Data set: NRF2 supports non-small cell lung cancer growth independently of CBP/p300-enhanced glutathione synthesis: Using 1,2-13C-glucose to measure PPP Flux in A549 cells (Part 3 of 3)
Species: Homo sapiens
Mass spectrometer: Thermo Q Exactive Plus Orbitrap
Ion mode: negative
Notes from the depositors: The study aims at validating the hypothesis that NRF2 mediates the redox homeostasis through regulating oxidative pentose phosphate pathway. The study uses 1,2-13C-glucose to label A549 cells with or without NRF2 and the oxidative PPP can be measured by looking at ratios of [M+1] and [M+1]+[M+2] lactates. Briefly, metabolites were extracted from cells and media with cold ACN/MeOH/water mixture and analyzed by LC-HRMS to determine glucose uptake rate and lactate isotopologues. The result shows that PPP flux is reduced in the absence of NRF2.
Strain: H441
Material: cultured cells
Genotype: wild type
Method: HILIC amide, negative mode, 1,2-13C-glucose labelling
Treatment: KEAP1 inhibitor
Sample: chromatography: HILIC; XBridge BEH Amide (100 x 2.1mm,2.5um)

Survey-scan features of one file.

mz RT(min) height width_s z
109.040 1.05 6.8e5 3 -
82.953 1.06 2.1e6 4 -
174.022 1.06 1.3e6 4 1
84.950 1.06 7.1e5 4 -
95.024 1.06 5.1e5 4 -
99.019 1.06 4.6e5 4 -
200.049 1.06 1.1e6 2 1
96.959 1.06 6.7e5 4 -
205.159 1.06 6.4e5 6 1
228.045 1.06 6.0e5 7 1
533.111 1.06 3.2e5 3 -
65.013 1.07 4.2e6 1 -
448.844 1.07 3.4e5 3 -
575.149 1.07 5.1e5 3 1
141.016 1.08 4.9e6 1 -
157.123 1.08 6.9e5 7 1
134.046 1.08 1.9e6 2 -
531.153 1.08 8.3e5 4 -
311.127 1.08 4.2e5 2 -
549.076 1.09 3.7e6 5 1
194.082 1.09 1.1e6 2 1
517.138 1.09 3.9e5 4 -
65.013 1.09 1.9e6 9 -
115.002 1.09 9.7e5 1 -
143.070 1.10 4.1e5 8 -
129.018 1.10 1.3e6 2 -
134.894 1.10 9.3e5 7 -
110.975 1.10 7.8e5 1 -
534.128 1.10 9.8e5 2 1
297.147 1.10 7.0e5 3 1
403.189 1.10 4.5e5 3 1
97.040 1.11 1.0e6 2 1
128.941 1.11 1.7e6 2 -
135.970 1.11 6.2e5 3 -
248.847 1.12 3.2e5 5 -
134.046 1.12 2.0e6 8 -
291.041 1.12 8.5e5 4 1
221.082 1.12 3.6e5 3 -
167.931 1.12 3.2e5 2 -
115.003 1.13 3.9e6 4 1
179.034 1.13 4.9e5 4 -
129.018 1.13 2.4e6 4 1
128.941 1.13 2.3e6 3 -
204.981 1.13 2.1e6 4 1
110.975 1.13 1.9e6 2 -
71.013 1.13 8.2e5 4 1
209.949 1.13 7.3e5 2 1
85.028 1.13 5.8e5 4 -
213.919 1.13 3.7e5 2 -
162.939 1.13 3.6e5 6 -
289.959 1.13 3.5e5 3 -
115.920 1.13 9.9e5 3 -
130.938 1.13 6.2e5 4 -
353.049 1.14 9.6e5 3 1
248.894 1.14 1.4e6 4 -
242.007 1.14 1.3e6 2 1
182.045 1.14 1.0e6 3 -
239.033 1.14 9.1e5 3 -
159.918 1.14 5.2e5 3 -
248.987 1.14 3.6e5 5 -
330.032 1.14 3.4e5 4 -
398.124 1.14 3.3e5 4 -
162.913 1.15 1.2e6 3 1
243.899 1.15 8.2e5 4 -
250.892 1.15 7.0e5 3 -
186.905 1.15 3.9e5 3 -
159.886 1.15 3.2e5 6 -
560.876 1.16 2.3e6 6 1
62.984 1.16 8.9e5 5 -
154.014 1.16 3.4e5 4 -
239.854 1.16 3.2e5 4 -
463.166 1.17 1.5e6 3 1
150.920 1.17 1.4e6 5 -
426.839 1.17 3.8e5 5 -
821.567 1.17 3.6e5 2 1
722.514 1.17 3.6e5 2 1
249.102 1.17 3.1e5 3 -
152.918 1.17 6.0e5 5 -
818.593 1.17 5.2e5 3 1
412.247 1.17 3.6e5 2 -
217.988 1.18 4.5e5 3 -
790.562 1.18 4.0e5 2 1
122.975 1.19 9.2e5 2 -
428.837 1.19 3.2e5 15 -
248.963 1.19 3.8e5 3 -
95.951 1.20 1.0e6 2 -
263.046 1.20 9.2e5 2 1
112.954 1.20 6.0e5 2 -
200.049 1.20 5.9e5 2 -
301.121 1.20 4.5e5 3 1
148.906 1.20 3.8e5 4 -
68.013 1.20 1.3e6 3 -
764.546 1.20 4.2e5 2 1
208.987 1.20 3.4e5 2 -
258.960 1.21 9.5e5 2 -
716.524 1.21 3.4e5 2 1
348.122 1.21 1.8e6 2 1
133.991 1.21 6.8e5 3 -
285.126 1.21 3.3e6 2 1
171.102 1.21 6.9e5 4 -
258.002 1.21 5.6e5 2 -
237.062 1.21 5.0e5 2 -
265.075 1.22 5.2e5 4 -
331.126 1.22 4.1e5 2 -
148.906 1.22 3.7e5 1 -
200.104 1.22 3.2e5 1 -
61.989 1.22 6.3e5 1 -
267.091 1.22 5.4e5 4 1
479.161 1.23 9.3e5 1 1
83.024 1.23 5.1e5 3 -
192.048 1.23 4.8e6 2 1
173.118 1.23 1.5e6 2 1
396.087 1.23 1.2e6 2 1
185.045 1.23 5.6e5 2 -
94.994 1.23 4.4e5 2 -
295.042 1.23 3.9e5 2 -
115.039 1.24 4.7e6 2 1
333.092 1.24 4.7e6 2 1
297.135 1.24 3.1e6 1 1
357.156 1.24 1.6e6 1 1
242.176 1.24 1.4e6 1 1
289.102 1.24 1.2e6 1 1
761.583 1.24 1.1e6 2 1
214.832 1.24 9.5e5 11 -
212.834 1.24 9.0e5 11 -
443.172 1.24 8.3e5 2 1
346.872 1.24 8.1e5 4 -
259.109 1.24 6.4e5 2 1
348.870 1.24 5.7e5 7 -
199.072 1.24 5.5e5 1 -
149.060 1.24 5.1e5 7 -
528.274 1.24 4.2e5 1 1
216.830 1.24 3.8e5 10 -
229.072 1.24 3.3e5 6 -
275.104 1.24 4.3e5 2 -
157.086 1.24 3.1e5 34 -
307.112 1.25 6.8e5 2 -
127.896 1.25 4.3e5 11 -
113.035 1.25 3.3e5 34 -
370.108 1.25 7.1e5 2 1
123.901 1.25 2.9e6 7 -
125.899 1.25 1.0e6 10 -
134.894 1.25 1.0e6 2 -
95.024 1.25 3.9e5 6 -
250.057 1.26 5.4e5 2 -
144.044 1.26 3.3e5 6 -
187.061 1.26 4.6e6 6 1
125.060 1.26 1.1e6 7 1
425.124 1.26 4.5e5 2 1
436.284 1.26 4.5e5 2 1
554.347 1.26 4.3e5 2 1
330.032 1.26 3.4e5 3 -
197.009 1.26 3.4e5 2 -
134.046 1.27 2.3e6 9 -
116.927 1.27 1.3e6 1 -
408.164 1.27 4.4e5 11 -
123.055 1.27 3.5e5 59 -
135.970 1.27 5.9e5 2 -
132.867 1.27 4.4e5 6 -
89.940 1.28 3.9e5 7 -
122.975 1.29 9.2e5 6 -
136.990 1.29 6.6e5 7 -
148.906 1.29 4.1e5 3 -
248.984 1.29 3.9e5 20 -
205.867 1.29 2.0e6 11 -
116.927 1.29 1.8e6 1 -
90.018 1.29 4.3e5 8 -
172.957 1.29 4.7e5 6 -
131.034 1.29 3.3e5 5 -
165.981 1.30 1.2e6 6 1
122.975 1.30 1.1e6 1 -
181.014 1.30 6.1e5 4 -
139.998 1.31 4.1e5 5 -
87.008 1.31 3.7e5 3 -
179.055 1.31 3.4e5 98 -
123.901 1.31 2.8e6 2 -
65.013 1.31 2.0e6 3 1
121.028 1.31 8.4e5 3 -
173.045 1.32 1.9e6 18 1
135.970 1.32 7.1e5 9 -
65.013 1.33 2.1e6 2 -
116.927 1.33 1.9e6 2 -
122.975 1.33 1.1e6 6 -
179.997 1.33 6.7e5 4 -
148.906 1.33 4.5e5 3 -
78.918 1.34 3.6e6 1 -
254.882 1.35 4.2e5 10 -
165.894 1.36 1.4e6 11 -
163.896 1.36 1.3e6 12 -
252.884 1.37 4.3e5 4 -
146.907 1.37 5.5e5 1 -
248.987 1.37 4.1e5 21 -
167.851 1.38 3.5e6 12 -
392.820 1.39 1.8e6 12 -
155.001 1.39 1.7e6 58 -
146.907 1.39 6.1e5 2 -
129.091 1.39 3.9e5 42 -
256.784 1.39 6.1e5 12 -
390.822 1.40 1.2e6 11 -
258.782 1.40 1.2e6 11 -
